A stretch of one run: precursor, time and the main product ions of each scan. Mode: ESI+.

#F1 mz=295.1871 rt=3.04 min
mass Abund
295.1865 100
263.0882 2

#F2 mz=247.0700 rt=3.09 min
mass Abund
191.0101 100
247.0726 53
83.0491 32
229.0624 30
172.9998 9
129.0097 4
147.0800 4
95.0127 3
165.0547 3
109.0283 3
126.9942 2
155.0336 2
55.0182 2
55.0546 2

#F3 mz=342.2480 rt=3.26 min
mass Abund
301.1314 100
324.1488 77
86.0962 73
324.1146 65
128.9643 52

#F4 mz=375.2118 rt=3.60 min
mass Abund
216.1228 100
375.2169 99
84.0807 36
357.2032 14
72.0810 7
98.0966 3
87.0441 2
230.1392 2

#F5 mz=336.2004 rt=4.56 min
mass Abund
295.0822 100
295.1876 10
295.1161 7
313.1311 7
276.1642 7
318.2114 6
172.0031 5
85.8718 4

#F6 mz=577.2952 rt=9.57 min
mass Abund
577.2949 100
104.9926 15
160.9822 15
62.9821 6
120.9873 5
118.9716 5
440.2717 4
559.2788 4
381.7831 4
540.8327 4
274.9591 4
87.0849 4
121.1299 3
90.1232 3
56.0870 3

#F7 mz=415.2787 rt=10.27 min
mass Abund
415.2791 100
64.9778 32
160.0757 16
200.9522 6
119.0851 6
239.1092 6
245.7336 6
238.1487 5
406.7248 5
112.9389 4
90.9756 4
77.8765 4
105.8574 4
70.8939 4
80.0910 4

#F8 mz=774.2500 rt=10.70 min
mass Abund
371.1010 100
91.0573 95
355.0693 89
285.0087 61
299.0605 60
445.1194 48
359.0280 40
73.0470 36
167.0551 22
223.0634 20
225.0424 20
297.0821 17
114.0732 16
429.0874 15
373.0822 10
281.0518 10
303.0206 8
239.0950 5
268.9790 5
149.0449 5
324.9888 4
371.1467 4
519.1357 4
227.0254 3
221.0843 3
447.3505 3
343.0016 3
89.0600 2
341.0175 2

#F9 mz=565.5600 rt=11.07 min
mass Abund
282.2784 100
310.3093 97
565.5654 68
281.2945 29
309.3253 28
299.3049 20
327.3354 16

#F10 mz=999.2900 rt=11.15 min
mass Abund
91.0572 100
355.0680 53
299.0596 43
73.0470 41
359.0273 35
371.1017 35
285.0097 29
372.1005 25
167.0552 24
300.0621 24
356.0703 24
281.0506 13
360.0299 13
114.0740 12
445.1212 9
223.0641 9
429.0849 9
446.1210 9
149.0448 9
430.0913 8
769.1360 8
286.0098 7
225.0429 7

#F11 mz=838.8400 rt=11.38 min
mass Abund
226.9511 100
158.9637 61
90.9764 43
362.9255 11
430.9141 4
294.9380 4
644.5369 2

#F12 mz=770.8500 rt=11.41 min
mass Abund
226.9511 100
158.9638 62
90.9765 54
498.9001 11
430.9136 11
362.9260 7
315.7132 2

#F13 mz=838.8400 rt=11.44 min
mass Abund
226.9511 100
158.9638 63
90.9765 50
362.9253 13
430.9109 4
294.9386 4
566.8883 3
469.9664 2
554.5702 2

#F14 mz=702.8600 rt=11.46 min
mass Abund
226.9512 100
158.9639 65
90.9765 62
430.9129 29
362.9277 11
227.2013 10
89.0599 4
498.9003 3
666.1130 2
215.8031 2
508.1958 2

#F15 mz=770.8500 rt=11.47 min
mass Abund
226.9512 100
158.9640 65
90.9765 58
362.9263 12
430.9113 12
498.9015 4
634.8766 3
294.9384 2

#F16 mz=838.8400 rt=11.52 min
mass Abund
226.9512 100
158.9639 63
90.9765 42
362.9266 15
430.9113 8
294.9389 8
731.1163 2
703.5681 2

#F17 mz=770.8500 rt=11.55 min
mass Abund
226.9512 100
90.9764 55
158.9637 52
498.9007 10
430.9127 9
362.9266 9
566.8880 2

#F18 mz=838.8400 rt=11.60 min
mass Abund
226.9510 100
158.9638 59
90.9765 44
362.9240 13
430.9143 8
294.9391 7
566.8851 3

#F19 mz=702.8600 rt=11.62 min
mass Abund
226.9511 100
158.9638 64
90.9765 54
430.9124 24
362.9263 8
498.8988 5
227.2003 5

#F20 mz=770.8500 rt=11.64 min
mass Abund
226.9512 100
90.9765 60
158.9637 57
362.9247 12
498.9022 10
430.9153 7
294.9393 2

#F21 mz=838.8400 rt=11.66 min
mass Abund
226.9511 100
158.9639 63
90.9765 50
362.9258 17
430.9134 10
294.9383 3
566.8870 2

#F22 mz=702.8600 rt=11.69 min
mass Abund
226.9511 100
90.9765 64
158.9637 63
430.9130 28
362.9256 10
227.2003 8
566.8873 5
498.8988 4

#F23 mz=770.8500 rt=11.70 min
mass Abund
226.9511 100
158.9638 55
90.9764 52
362.9264 10
430.9149 8
498.9021 8
294.9397 3

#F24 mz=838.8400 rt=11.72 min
mass Abund
226.9511 100
158.9638 70
90.9765 53
362.9261 11
430.9131 6
566.8850 6
294.9366 2

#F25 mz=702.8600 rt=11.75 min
mass Abund
226.9512 100
158.9639 64
90.9765 59
430.9124 26
227.1994 10
362.9258 10
566.8868 2
133.0856 2
294.9385 2

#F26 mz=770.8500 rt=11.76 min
mass Abund
226.9510 100
158.9639 64
90.9765 57
362.9250 13
498.8985 8
430.9141 8

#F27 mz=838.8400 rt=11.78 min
mass Abund
226.9511 100
158.9639 62
90.9764 41
362.9255 13
430.9130 8
294.9391 3
566.8829 2

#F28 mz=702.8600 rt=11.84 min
mass Abund
226.9511 100
90.9765 53
158.9639 50
430.9131 23
362.9276 10
227.2003 6
498.8988 2

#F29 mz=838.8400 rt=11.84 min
mass Abund
226.9512 100
158.9638 55
90.9765 40
362.9252 14
430.9135 7
566.8875 2
294.9373 2

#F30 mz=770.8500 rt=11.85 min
mass Abund
226.9511 100
90.9765 64
158.9637 63
362.9252 15
498.8999 10
430.9128 9
294.9380 3
566.8880 3

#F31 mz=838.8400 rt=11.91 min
mass Abund
226.9511 100
158.9638 57
90.9765 45
362.9261 12
430.9117 8
294.9382 4

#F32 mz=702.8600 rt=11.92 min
mass Abund
226.9512 100
90.9765 61
158.9638 56
430.9128 27
362.9266 6
227.2006 5
566.8789 3
498.8999 2

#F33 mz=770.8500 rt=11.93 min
mass Abund
226.9512 100
158.9639 64
90.9765 60
362.9256 14
498.9042 9
430.9132 6
566.8863 3
294.9386 2

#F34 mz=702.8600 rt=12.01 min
mass Abund
226.9512 100
158.9638 58
90.9766 54
430.9125 27
362.9260 7
227.2001 5
89.0595 4
566.8898 2
294.9383 2

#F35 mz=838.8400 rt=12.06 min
mass Abund
226.9511 100
158.9637 65
90.9764 52
362.9266 15
430.9131 7
294.9378 6
566.8887 2

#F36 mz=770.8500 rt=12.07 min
mass Abund
226.9511 100
158.9638 60
90.9765 51
362.9257 9
430.9126 8
498.8988 8
566.8889 2
294.9375 2

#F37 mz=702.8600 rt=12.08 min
mass Abund
226.9511 100
90.9765 63
158.9638 57
430.9125 26
362.9265 9
227.2005 5
566.8854 5
498.9008 4
294.9373 2

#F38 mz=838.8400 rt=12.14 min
mass Abund
226.9513 100
158.9639 62
90.9765 53
362.9260 13
430.9106 8
566.8892 6
294.9376 2

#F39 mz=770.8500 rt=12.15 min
mass Abund
226.9512 100
158.9640 58
90.9765 52
430.9136 11
362.9273 10
498.8996 8

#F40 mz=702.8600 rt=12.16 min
mass Abund
226.9512 100
90.9765 58
158.9639 57
430.9128 26
362.9247 8
227.2004 5
566.8859 2
89.0596 2

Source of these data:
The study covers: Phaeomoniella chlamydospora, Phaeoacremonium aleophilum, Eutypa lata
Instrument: Q Exactive
Material: fungal culture extract
Project: Fungal Siderophores
